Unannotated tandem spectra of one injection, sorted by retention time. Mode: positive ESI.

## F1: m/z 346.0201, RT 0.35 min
115.121 [2912], 152.067 [1397], 153.070 [1695], 172.984 [1151]
194.021 [1393], 196.037 [2298], 198.016 [977], 212.031 [1100]
214.047 [4927], 240.026 [1636], 242.005 [2429], 256.020 [1434]
258.036 [2094], 284.015 [7600], 285.994 [2096], 302.025 [10000]
328.004 [1671], 328.999 [1471]

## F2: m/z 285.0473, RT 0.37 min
104.993 [878], 120.966 [5200], 135.003 [284], 165.012 [325]
186.995 [518], 202.969 [10000], 225.036 [863]

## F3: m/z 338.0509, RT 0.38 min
96.927 [1508], 112.895 [5112], 114.892 [10000], 116.891 [2991]
158.034 [2817], 166.952 [1742], 174.000 [3127], 220.060 [1272]
220.917 [1821], 221.016 [2095], 226.100 [1658], 238.877 [1515]
255.856 [4971], 256.005 [5571], 256.852 [5723], 256.979 [1571]
279.903 [1434], 280.092 [4204]

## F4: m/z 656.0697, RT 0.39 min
112.897 [5989], 114.893 [5402], 136.939 [3605], 166.948 [2729]
218.943 [3274], 234.913 [2333], 268.827 [2138], 270.827 [4134]
276.903 [3433], 278.896 [2623], 292.876 [9065], 294.870 [10000]
295.874 [3550], 300.948 [3341], 316.917 [4362], 458.867 [2474]
556.854 [2850], 557.858 [5819]

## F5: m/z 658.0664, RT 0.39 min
112.895 [4326], 114.893 [2698], 136.939 [4397], 166.949 [2195]
218.943 [2749], 234.921 [3081], 268.832 [2578], 276.898 [2617]
292.875 [10000], 294.873 [4124], 296.875 [2085], 300.946 [3796]
313.991 [2067], 316.928 [3198], 556.863 [2214], 560.004 [2220]
575.794 [2069], 576.795 [2314]

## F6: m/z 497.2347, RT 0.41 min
136.940 [6333], 218.943 [4670], 234.917 [3035], 300.946 [2101]
316.921 [6650], 332.894 [1503], 398.924 [2384], 414.896 [546]
497.236 [10000]

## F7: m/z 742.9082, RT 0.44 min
136.939 [928], 218.943 [1602], 234.917 [587], 284.972 [829]
292.875 [340], 300.946 [3938], 316.919 [2539], 382.948 [991]
398.922 [1316], 464.951 [2839], 480.926 [3879], 496.901 [557]
546.958 [1089], 562.929 [5522], 578.900 [3484], 644.929 [1953]
660.914 [731], 742.911 [10000]

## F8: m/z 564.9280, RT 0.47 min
136.940 [2070], 138.939 [1448], 160.900 [1010], 218.943 [1593]
220.941 [1204], 300.944 [1699], 302.941 [2494], 316.911 [925]
318.921 [1508], 324.912 [1112], 400.914 [1666], 466.913 [1844]
466.960 [1294], 480.937 [964], 482.910 [1203], 504.880 [1548]
504.898 [1002], 564.927 [10000]

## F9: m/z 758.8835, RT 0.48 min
184.073 [1707], 218.944 [3278], 300.946 [4585], 316.919 [5077]
373.138 [1725], 398.922 [2930], 425.138 [10000], 427.132 [1978]
480.917 [2239], 480.928 [2459], 496.888 [1707], 562.918 [1513]
578.919 [4715], 660.915 [1803], 698.795 [3709], 698.864 [1686]
699.121 [2530], 699.142 [2313]

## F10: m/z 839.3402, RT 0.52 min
425.136 [5181], 453.166 [10000], 839.339 [1433]

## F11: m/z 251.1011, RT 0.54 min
59.052 [143], 121.027 [167], 124.086 [139], 133.066 [152]
135.043 [161], 139.038 [302], 149.023 [1000], 153.053 [251]
167.138 [170], 177.054 [120], 191.104 [250], 205.087 [120]
209.117 [2092], 209.187 [188], 215.177 [138], 233.158 [156]
234.179 [177], 251.102 [10000]

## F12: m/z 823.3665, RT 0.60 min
409.162 [2896], 437.194 [10000], 453.169 [380], 823.365 [3660]

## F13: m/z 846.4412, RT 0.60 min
119.086 [1321], 135.081 [437], 281.139 [1023], 295.119 [304]
397.201 [333], 415.212 [10000], 432.238 [5571], 846.443 [2430]

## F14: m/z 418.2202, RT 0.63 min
107.086 [129], 119.086 [3533], 120.089 [3452], 121.092 [1124]
133.063 [108], 135.079 [383], 136.082 [319], 137.084 [128]
138.087 [101], 283.144 [158], 284.139 [237], 327.159 [170]
383.216 [291], 401.175 [188], 401.206 [125], 401.249 [125]
401.332 [188], 418.219 [10000]

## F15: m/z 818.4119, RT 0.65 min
119.086 [862], 135.080 [259], 281.138 [515], 387.182 [2751]
404.206 [1270], 415.212 [10000], 432.237 [5059], 818.415 [3567]

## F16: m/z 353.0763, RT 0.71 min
59.065 [104], 74.098 [113], 185.093 [79], 199.137 [82]
211.101 [106], 215.140 [128], 232.920 [74], 233.072 [89]
252.146 [92], 270.104 [319], 293.096 [191], 293.180 [75]
293.214 [75], 317.225 [233], 335.255 [249], 335.294 [89]
336.248 [134], 353.080 [10000]

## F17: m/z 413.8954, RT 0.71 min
111.047 [1000], 119.086 [7688], 133.065 [3617], 134.073 [1192]
219.163 [2476], 263.125 [6207], 267.123 [3944], 279.119 [1451]
280.123 [2853], 285.127 [1249], 285.143 [1358], 323.194 [2025]
341.193 [3090], 353.945 [1452], 361.264 [1192], 378.322 [939]
397.199 [10000], 397.304 [3528]

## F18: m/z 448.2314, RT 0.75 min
119.085 [606], 129.057 [288], 133.065 [7993], 151.077 [458]
279.123 [2004], 297.132 [10000], 332.130 [425], 367.305 [365]
388.189 [335], 388.215 [256], 395.295 [1298], 413.198 [305]
413.307 [1022], 430.335 [362], 430.885 [261], 431.210 [8892]
431.315 [7041], 448.226 [4832]

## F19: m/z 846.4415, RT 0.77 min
119.086 [1042], 135.081 [336], 281.139 [875], 295.118 [237]
397.201 [255], 415.212 [10000], 432.239 [3513], 846.443 [1581]

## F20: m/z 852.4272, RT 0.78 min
437.193 [10000], 438.198 [9771]

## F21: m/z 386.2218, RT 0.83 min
83.050 [595], 133.065 [346], 145.101 [201], 175.015 [456]
201.128 [220], 227.045 [307], 257.056 [941], 313.121 [8945]
369.183 [10000]

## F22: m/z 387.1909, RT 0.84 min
83.051 [466], 105.072 [321], 133.065 [234], 134.067 [146]
173.131 [190], 175.015 [2249], 201.126 [166], 227.047 [205]
231.077 [462], 257.060 [348], 258.064 [351], 275.066 [463]
313.119 [1447], 314.124 [4651], 327.081 [230], 331.131 [5674]
370.185 [6982], 387.194 [10000]

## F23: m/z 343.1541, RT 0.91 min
59.063 [254], 77.040 [311], 105.034 [2686], 163.074 [10000]
223.149 [227], 234.064 [258], 241.995 [262], 282.976 [397]
283.138 [511], 287.073 [515], 301.144 [962], 302.147 [3540]
302.171 [352], 324.950 [365], 325.193 [426], 327.071 [444]
327.090 [427]

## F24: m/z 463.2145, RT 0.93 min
59.063 [1087], 303.225 [291], 365.134 [274], 381.103 [327]
381.110 [537], 403.142 [285], 403.206 [374], 417.335 [684]
421.166 [196], 422.175 [246], 422.200 [197], 427.329 [434]
445.328 [1063], 445.346 [249], 446.107 [354], 446.143 [303]
446.210 [253], 463.211 [10000]

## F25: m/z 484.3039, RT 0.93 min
88.077 [121], 88.113 [3481], 230.250 [111], 277.213 [167]
279.225 [128], 317.244 [150], 319.227 [187], 349.272 [126]
389.342 [534], 395.328 [326], 403.356 [1580], 413.339 [1870]
421.368 [134], 431.351 [2815], 449.364 [2668], 467.374 [2380]
482.788 [108], 484.306 [10000]

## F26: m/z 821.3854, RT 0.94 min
407.183 [8994], 423.155 [303], 437.192 [10000], 453.169 [1312]
479.242 [336], 821.385 [5303]

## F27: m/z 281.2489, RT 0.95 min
105.072 [764], 107.084 [422], 109.102 [221], 121.029 [353]
122.032 [300], 123.035 [305], 129.054 [278], 133.064 [5903]
135.079 [1041], 149.022 [5820], 150.027 [9062], 151.028 [10000]
205.085 [486], 206.090 [903], 207.091 [1692], 221.096 [222]
263.236 [632], 281.252 [2510]

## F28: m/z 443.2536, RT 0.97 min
59.062 [2334], 101.106 [83], 119.085 [217], 147.116 [129]
277.262 [51], 279.132 [51], 301.140 [138], 338.997 [84]
360.952 [80], 371.335 [52], 389.344 [1624], 407.353 [955]
408.353 [65], 425.306 [61], 425.358 [465], 443.252 [10000]

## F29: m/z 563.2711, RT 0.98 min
59.062 [690], 230.243 [91], 285.166 [122], 355.151 [93]
459.181 [263], 459.317 [105], 483.381 [84], 485.299 [96]
501.196 [64], 503.089 [55], 503.248 [125], 503.298 [1199]
525.270 [50], 527.314 [345], 545.402 [156], 545.431 [83]
546.381 [51], 563.272 [10000]

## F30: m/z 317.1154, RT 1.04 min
69.071 [105], 109.106 [70], 124.120 [101], 141.127 [78]
162.134 [74], 194.161 [125], 196.951 [162], 246.231 [275]
254.257 [250], 256.966 [679], 257.126 [92], 257.189 [95]
264.241 [363], 281.239 [119], 281.260 [181], 282.251 [3430]
300.261 [1521], 317.116 [10000]

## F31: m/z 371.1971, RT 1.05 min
59.063 [7417], 129.056 [275], 133.065 [250], 145.101 [231]
157.101 [397], 159.118 [257], 175.016 [470], 185.132 [613]
203.146 [218], 228.125 [289], 231.082 [233], 259.079 [274]
268.264 [1160], 275.274 [720], 315.139 [1215], 353.231 [192]
354.310 [200], 371.199 [10000]

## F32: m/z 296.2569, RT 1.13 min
121.027 [332], 149.023 [10000], 205.085 [1648], 279.159 [2585]
296.256 [2458]

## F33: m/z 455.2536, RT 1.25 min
59.063 [4673], 119.085 [807], 125.099 [174], 283.170 [281]
319.263 [536], 377.345 [238], 384.314 [218], 391.363 [704]
395.106 [133], 395.347 [133], 395.363 [265], 401.341 [916]
402.320 [446], 419.354 [1526], 437.211 [139], 437.360 [279]
438.355 [210], 455.255 [10000]

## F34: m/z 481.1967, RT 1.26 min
59.065 [91], 238.159 [56], 257.010 [58], 277.219 [508]
295.213 [62], 295.233 [214], 418.332 [74], 427.356 [113]
428.321 [56], 445.379 [307], 446.333 [576], 463.334 [78]
463.355 [156], 464.358 [352], 481.196 [10000]

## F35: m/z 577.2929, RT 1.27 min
59.064 [1724], 184.075 [419], 278.222 [257], 299.111 [400]
419.177 [158], 456.202 [1483], 480.180 [507], 517.027 [351]
517.236 [702], 517.300 [877], 518.332 [1054], 519.237 [703]
519.311 [879], 520.322 [352], 520.345 [968], 559.362 [912]
559.382 [1095], 577.292 [10000]

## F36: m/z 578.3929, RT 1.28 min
184.073 [1384], 502.328 [669], 520.341 [10000], 578.393 [1508]

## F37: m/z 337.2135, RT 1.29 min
59.063 [10000], 133.059 [201], 201.048 [284], 216.951 [206]
254.150 [310], 277.192 [300], 279.090 [674], 337.210 [6177]

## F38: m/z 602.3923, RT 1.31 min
104.107 [223], 184.073 [1086], 526.333 [619], 544.340 [10000]
602.395 [1543]

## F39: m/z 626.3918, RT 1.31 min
104.108 [205], 184.072 [646], 550.338 [476], 568.340 [10000]
591.457 [323], 626.393 [1499]

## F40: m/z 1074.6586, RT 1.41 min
518.321 [492], 520.341 [847], 542.316 [2128], 543.322 [306]
544.334 [358], 558.290 [834], 560.296 [304], 566.320 [743]
567.316 [299], 1014.613 [267], 1016.654 [676], 1016.719 [320]
1037.646 [350], 1061.671 [518], 1062.649 [391], 1063.680 [309]
1064.667 [355], 1074.664 [10000]

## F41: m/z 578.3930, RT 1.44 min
104.108 [215], 184.074 [1033], 502.329 [669], 520.340 [10000]
578.394 [1660]

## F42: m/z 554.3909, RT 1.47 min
184.073 [3760], 478.331 [352], 496.341 [10000], 519.407 [245]
554.391 [1976]

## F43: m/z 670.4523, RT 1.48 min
184.073 [3003], 478.328 [358], 496.340 [10000], 670.451 [9570]

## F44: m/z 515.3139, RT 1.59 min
104.108 [996], 162.946 [212], 184.073 [129], 236.982 [89]
240.099 [195], 313.273 [370], 316.948 [156], 419.190 [150]
431.188 [441], 475.207 [137], 476.771 [83], 478.262 [408]
478.329 [1361], 479.329 [151], 485.775 [494], 486.274 [125]
496.340 [97], 515.312 [10000]

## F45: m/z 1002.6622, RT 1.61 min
104.109 [80], 184.073 [70], 459.250 [72], 478.327 [106]
496.341 [728], 497.343 [101], 510.352 [77], 518.321 [477]
519.326 [75], 534.296 [277], 754.993 [113], 755.495 [71]
910.547 [73], 991.672 [2307], 992.677 [692], 999.451 [109]
999.952 [68], 1002.659 [10000]

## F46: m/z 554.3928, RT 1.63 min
104.108 [313], 184.074 [1455], 478.330 [953], 496.340 [10000]
554.394 [1388]

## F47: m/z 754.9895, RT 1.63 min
104.109 [593], 184.073 [896], 313.278 [202], 459.248 [2086]
460.249 [233], 478.330 [1017], 496.340 [7690], 497.341 [1093]
507.321 [221], 518.321 [10000], 519.320 [881], 754.993 [7349]

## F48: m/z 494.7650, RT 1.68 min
88.114 [3920], 184.072 [10000], 283.269 [1418], 375.176 [6117]
377.124 [1636], 435.185 [3735], 435.204 [2927], 440.364 [1472]
441.348 [1327], 441.369 [2655], 459.359 [2256], 464.262 [1512]
476.326 [1378], 476.377 [2605], 477.386 [5136], 477.406 [1533]
478.332 [4760], 478.461 [1842]

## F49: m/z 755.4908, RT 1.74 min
104.105 [876], 184.070 [1174], 313.275 [676], 459.241 [1091]
459.262 [682], 460.247 [1187], 496.342 [6660], 497.346 [3618]
518.318 [7373], 519.309 [1913], 519.330 [2986], 520.321 [986]
522.355 [1047], 544.358 [445], 545.332 [446], 592.151 [743]
695.235 [1376], 755.488 [10000]

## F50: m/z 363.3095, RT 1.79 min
89.059 [5185], 99.113 [3648], 133.082 [2378], 149.028 [2236]
151.096 [1689], 152.067 [1130], 195.125 [8546], 242.986 [10000]
251.039 [2540], 251.056 [4354], 281.182 [2305], 328.268 [3319]
346.028 [5114], 346.263 [1278]

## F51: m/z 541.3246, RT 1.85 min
104.107 [688], 184.074 [234], 219.173 [416], 281.248 [468]
317.268 [279], 339.288 [264], 457.204 [576], 470.408 [194]
483.356 [238], 488.420 [313], 504.272 [222], 504.345 [1217]
505.426 [627], 506.430 [721], 511.787 [418], 523.437 [1193]
524.440 [433], 541.330 [10000]

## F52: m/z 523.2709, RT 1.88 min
86.097 [379], 104.107 [2130], 105.110 [546], 125.000 [542]
184.074 [10000], 185.077 [2859], 258.111 [252], 340.295 [578]
446.276 [334], 505.349 [6104], 521.696 [534]

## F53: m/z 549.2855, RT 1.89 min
59.062 [2670], 104.109 [1469], 119.085 [2363], 120.089 [774]
133.066 [773], 184.073 [7174], 185.077 [1610], 263.126 [833]
398.210 [1410], 435.168 [778], 437.195 [3749], 489.237 [1319]
490.243 [5240], 531.361 [3818], 531.438 [1075], 532.272 [10000]
532.299 [2030], 547.518 [1474]

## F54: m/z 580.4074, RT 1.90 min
184.072 [1041], 301.141 [262], 504.346 [658], 522.356 [10000]
580.404 [1896]

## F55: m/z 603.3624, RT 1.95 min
301.142 [1951], 323.189 [384], 325.213 [10000], 486.273 [204]
543.209 [209], 545.342 [650], 603.365 [5776]

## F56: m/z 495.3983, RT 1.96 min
59.062 [297], 184.073 [1002], 329.245 [701], 335.264 [472]
343.297 [388], 417.382 [888], 423.363 [298], 431.360 [334]
441.375 [3237], 442.337 [866], 459.374 [1080], 459.398 [533]
477.214 [316], 477.237 [352], 477.371 [447], 477.395 [4900]
478.325 [282], 495.404 [10000]

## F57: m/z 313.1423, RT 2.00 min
59.066 [314], 65.044 [219], 91.055 [7280], 121.030 [492]
149.024 [10000], 181.085 [209], 205.087 [2942], 212.072 [396]
239.072 [361], 253.192 [247], 295.209 [200]

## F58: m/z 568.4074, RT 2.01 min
104.107 [217], 184.073 [1089], 492.343 [673], 510.355 [10000]
568.406 [1537]

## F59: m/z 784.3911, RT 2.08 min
104.104 [203], 149.025 [297], 184.070 [470], 279.161 [795]
321.026 [408], 335.176 [483], 377.093 [3616], 433.155 [9473]
489.216 [10000], 504.330 [314], 506.242 [6826], 510.348 [292]
532.330 [406], 548.304 [218], 784.383 [1152]

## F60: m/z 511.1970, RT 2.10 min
86.098 [346], 104.108 [2148], 105.111 [614], 125.000 [466]
184.073 [10000], 185.076 [2959], 328.292 [534], 455.132 [2952]
493.349 [6201], 511.199 [7150]

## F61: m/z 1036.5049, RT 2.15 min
119.085 [349], 307.117 [228], 397.200 [599], 411.174 [279]
506.362 [384], 531.273 [10000], 548.300 [5078], 1036.504 [4717]

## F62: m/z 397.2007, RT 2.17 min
111.048 [146], 119.086 [4080], 133.065 [447], 133.076 [186]
135.079 [548], 157.105 [223], 185.102 [157], 196.129 [145]
197.135 [227], 199.108 [261], 207.104 [149], 256.961 [148]
263.128 [1965], 296.197 [153], 296.212 [119], 380.286 [405]
380.325 [360], 397.202 [10000]

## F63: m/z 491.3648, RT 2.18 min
147.022 [574], 148.023 [429], 211.128 [384], 239.160 [627]
275.201 [234], 303.235 [461], 321.020 [1074], 322.028 [506]
322.041 [434], 323.034 [1471], 378.081 [671], 378.100 [1431]
379.099 [3169], 433.150 [551], 434.147 [294], 435.162 [1644]
474.372 [346], 491.371 [10000]

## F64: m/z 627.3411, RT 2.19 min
59.061 [515], 97.078 [2615], 139.128 [308], 296.227 [224]
301.140 [113], 566.290 [155], 567.272 [583], 567.303 [155]
567.320 [233], 574.451 [547], 592.458 [794], 610.247 [645]
610.277 [242], 610.464 [604], 610.505 [322], 627.339 [10000]

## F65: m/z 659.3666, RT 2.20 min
87.057 [2155], 112.087 [710], 127.096 [745], 128.104 [248]
129.101 [10000], 129.138 [1261], 171.146 [573], 403.231 [293]
460.227 [313], 531.298 [337], 553.277 [229], 563.315 [231]
581.367 [352], 598.302 [476], 599.291 [2776], 599.356 [238]
601.455 [478], 659.363 [9829]

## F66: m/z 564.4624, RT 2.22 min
219.176 [335], 279.231 [458], 283.189 [419], 291.231 [306]
340.263 [260], 379.304 [410], 397.310 [1818], 413.342 [308]
415.320 [1816], 433.327 [3255], 465.360 [281], 493.411 [1042]
504.252 [271], 505.253 [473], 511.416 [1505], 529.423 [7658]
547.435 [10000], 547.493 [261]

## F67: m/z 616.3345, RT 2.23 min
86.072 [1638], 336.221 [356], 337.232 [764], 338.241 [813]
453.366 [355], 518.315 [349], 557.168 [954], 616.341 [10000]

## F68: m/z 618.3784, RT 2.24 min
88.113 [3140], 339.247 [91], 531.271 [273], 558.351 [89]
558.443 [283], 600.476 [101], 618.378 [10000]

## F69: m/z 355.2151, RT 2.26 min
295.195 [10000], 296.197 [201], 355.216 [1590]

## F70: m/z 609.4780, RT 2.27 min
184.076 [2545], 279.240 [1269], 280.239 [1570], 295.195 [3268]
296.234 [1762], 353.242 [961], 489.325 [1811], 524.359 [5605]
546.456 [1834], 549.327 [1279], 549.364 [3178], 551.426 [2223]
556.445 [2717], 574.457 [9544], 591.469 [2095], 592.342 [1038]
592.470 [7870], 609.481 [10000]

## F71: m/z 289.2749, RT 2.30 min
57.071 [251], 69.068 [276], 69.080 [276], 107.079 [515]
135.113 [386], 187.116 [227], 191.177 [10000], 254.218 [3213]
272.195 [1096]

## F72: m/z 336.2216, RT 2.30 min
127.058 [200], 295.194 [10000], 319.184 [444], 319.295 [317]
336.220 [2329]

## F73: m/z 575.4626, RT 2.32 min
149.021 [3743], 150.028 [1423], 205.085 [2141], 206.084 [1049]
279.160 [4541], 279.239 [414], 280.162 [4482], 297.252 [402]
411.178 [1064], 453.184 [403], 455.193 [435], 487.273 [450]
515.279 [463], 515.324 [927], 539.434 [590], 546.366 [681]
557.458 [2311], 575.463 [10000]

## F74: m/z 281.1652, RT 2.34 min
57.071 [202], 121.028 [470], 122.031 [497], 123.033 [348]
149.023 [6562], 150.027 [8975], 151.029 [10000], 162.944 [253]
184.079 [269], 205.089 [581], 206.090 [566], 207.092 [1755]
281.166 [2820]

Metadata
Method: QTOF positive mode
Run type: pooled QC
Study: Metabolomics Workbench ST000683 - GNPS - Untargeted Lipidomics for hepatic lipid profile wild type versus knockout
